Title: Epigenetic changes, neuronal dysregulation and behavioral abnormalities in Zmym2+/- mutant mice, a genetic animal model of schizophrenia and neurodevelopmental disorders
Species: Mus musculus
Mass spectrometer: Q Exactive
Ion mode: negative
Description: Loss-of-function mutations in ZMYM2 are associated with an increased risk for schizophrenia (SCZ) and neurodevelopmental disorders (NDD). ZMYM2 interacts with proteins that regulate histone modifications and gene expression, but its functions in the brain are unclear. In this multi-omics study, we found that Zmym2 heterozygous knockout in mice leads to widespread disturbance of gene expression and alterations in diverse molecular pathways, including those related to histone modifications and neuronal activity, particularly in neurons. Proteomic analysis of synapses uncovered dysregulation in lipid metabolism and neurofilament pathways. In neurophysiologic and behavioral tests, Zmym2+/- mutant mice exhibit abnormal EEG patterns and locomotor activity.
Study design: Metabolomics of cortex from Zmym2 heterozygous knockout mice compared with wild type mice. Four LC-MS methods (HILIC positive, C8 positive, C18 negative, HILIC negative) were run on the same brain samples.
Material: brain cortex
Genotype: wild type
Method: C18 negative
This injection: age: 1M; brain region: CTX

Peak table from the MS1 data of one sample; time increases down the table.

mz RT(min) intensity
532.840 0.91 6.1e5
225.974 0.91 5.7e5
608.835 0.91 5.4e5
706.976 0.91 5.0e5
296.894 0.91 4.5e5
206.960 0.91 4.5e5
80.965 0.91 4.3e5
425.080 0.91 3.8e5
271.057 0.91 2.9e5
435.830 0.92 4.3e5
291.037 0.92 4.1e5
282.953 0.92 2.9e5
510.858 0.92 1.3e6
526.823 0.92 1.3e6
672.911 0.92 1.1e6
223.001 0.92 7.5e5
650.929 0.92 5.0e5
703.840 0.92 4.8e5
582.879 0.92 4.8e5
491.044 0.92 4.3e5
224.023 0.92 3.3e5
426.908 0.92 3.0e5
447.817 0.92 1.3e6
544.924 0.92 1.0e6
639.764 0.92 1.0e6
617.028 0.92 1.0e6
259.011 0.92 9.2e5
521.056 0.92 7.8e5
590.900 0.92 5.6e5
262.030 0.92 3.6e5
282.038 0.92 3.2e5
552.952 0.93 1.4e6
268.983 0.93 8.9e5
639.010 0.93 7.7e5
736.987 0.93 7.2e5
598.844 0.93 6.2e5
609.869 0.93 5.4e5
330.870 0.93 5.1e5
596.916 0.93 3.5e5
445.016 0.93 1.6e6
484.903 0.93 1.6e6
178.940 0.93 8.4e5
320.047 0.93 5.6e5
500.867 0.93 5.5e5
696.821 0.93 4.1e5
770.888 0.93 3.9e5
222.992 0.93 3.1e5
134.943 0.94 8.3e5
605.863 0.94 3.9e5
417.855 0.94 3.7e5
506.968 0.94 3.7e5
467.911 0.94 3.0e5
196.981 0.94 3.0e5
132.946 0.94 1.5e6
226.012 0.94 1.0e6
166.975 0.94 8.3e5
604.068 0.94 5.0e5
304.982 0.94 4.8e5
439.884 0.95 6.1e5
566.050 0.95 5.4e5
312.860 0.95 4.3e5
252.966 0.95 3.9e5
222.968 0.95 3.8e5
316.980 0.95 3.3e5
150.970 0.95 2.6e6
434.863 0.95 6.1e5
337.853 0.95 5.0e5
408.955 0.95 3.9e5
603.894 0.95 3.4e5
505.917 0.96 7.5e5
588.073 0.96 5.1e5
286.971 0.96 4.5e5
554.029 0.96 3.1e5
152.986 0.96 1.6e6
368.999 0.96 1.6e6
563.112 0.96 1.4e6
533.101 0.96 8.9e5
407.941 0.96 5.4e5
473.080 0.97 2.4e6
391.976 0.97 1.1e6
366.020 0.97 9.9e5
231.999 0.97 8.0e5
310.978 0.97 6.5e5
187.042 0.97 5.8e5
240.051 0.97 5.4e5
413.959 0.97 4.7e5
485.012 0.97 4.6e5
608.077 0.97 4.5e5
247.964 0.97 3.7e5
174.056 0.97 3.3e5
233.996 0.97 3.0e5
236.971 0.97 2.4e6
302.051 0.97 2.2e6
166.018 0.97 1.9e6
423.043 0.97 1.5e6
216.919 0.97 8.7e5
521.019 0.97 8.0e5
388.049 0.97 7.0e5
242.991 0.97 6.5e5
456.052 0.97 6.0e5
